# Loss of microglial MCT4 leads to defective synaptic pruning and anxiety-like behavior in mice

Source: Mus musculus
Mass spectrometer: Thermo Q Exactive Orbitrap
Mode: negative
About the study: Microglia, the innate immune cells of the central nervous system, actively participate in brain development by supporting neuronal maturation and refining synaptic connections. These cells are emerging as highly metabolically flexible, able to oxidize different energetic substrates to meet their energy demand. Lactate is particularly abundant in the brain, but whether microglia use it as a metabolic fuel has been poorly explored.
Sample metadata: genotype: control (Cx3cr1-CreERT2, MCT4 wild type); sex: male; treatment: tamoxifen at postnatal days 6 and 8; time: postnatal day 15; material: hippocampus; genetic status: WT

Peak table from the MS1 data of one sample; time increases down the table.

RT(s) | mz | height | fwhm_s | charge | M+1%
178 | 223.118 | 6.0e3 | 19 | - | -
178 | 115.002 | 5.9e3 | 25 | - | -
178 | 127.896 | 3.7e3 | 5 | - | -
179 | 377.236 | 9.5e4 | 2 | 1 | 25
179 | 317.225 | 4.1e4 | 2 | - | -
179 | 327.254 | 3.7e4 | 2 | - | -
179 | 563.504 | 3.3e4 | 2 | - | -
179 | 443.356 | 2.9e4 | 2 | - | -
179 | 755.640 | 1.7e4 | 2 | 1 | 76
179 | 70.312 | 1.5e4 | 2 | - | -
179 | 319.222 | 1.4e4 | 2 | - | -
179 | 97.064 | 4.8e3 | 4 | - | -
179 | 363.250 | 6.7e3 | 2 | - | -
179 | 115.050 | 5.9e3 | 6 | - | -
179 | 171.138 | 4.6e3 | 6 | - | -
179 | 169.086 | 4.1e3 | 3 | - | -
179 | 222.120 | 5.8e3 | 14 | - | -
179 | 315.145 | 3.5e3 | 3 | - | -
180 | 155.023 | 5.2e3 | 5 | - | -
180 | 389.357 | 3.9e3 | 5 | - | -
180 | 239.059 | 9.4e3 | 5 | - | -
180 | 125.899 | 9.1e3 | 7 | - | -
180 | 552.273 | 4.4e3 | 4 | - | -
180 | 213.149 | 4.0e3 | 3 | - | -
181 | 160.038 | 4.2e3 | 4 | - | -
181 | 373.278 | 3.4e3 | 3 | - | -
182 | 122.035 | 9.6e4 | 9 | - | -
182 | 637.559 | 1.2e4 | 3 | - | -
182 | 569.328 | 6.0e3 | 12 | - | -
182 | 197.082 | 5.7e3 | 9 | - | -
182 | 115.002 | 5.6e3 | 3 | - | -
182 | 173.057 | 5.3e3 | 7 | - | -
182 | 85.028 | 5.2e3 | 4 | - | -
182 | 143.107 | 4.6e3 | 3 | - | -
182 | 172.070 | 4.5e3 | 4 | - | -
183 | 172.050 | 4.4e3 | 4 | - | -
183 | 819.594 | 4.2e3 | 3 | - | -
184 | 125.899 | 1.2e4 | 3 | - | -
184 | 313.164 | 5.3e3 | 8 | - | -
184 | 271.119 | 4.7e3 | 4 | - | -
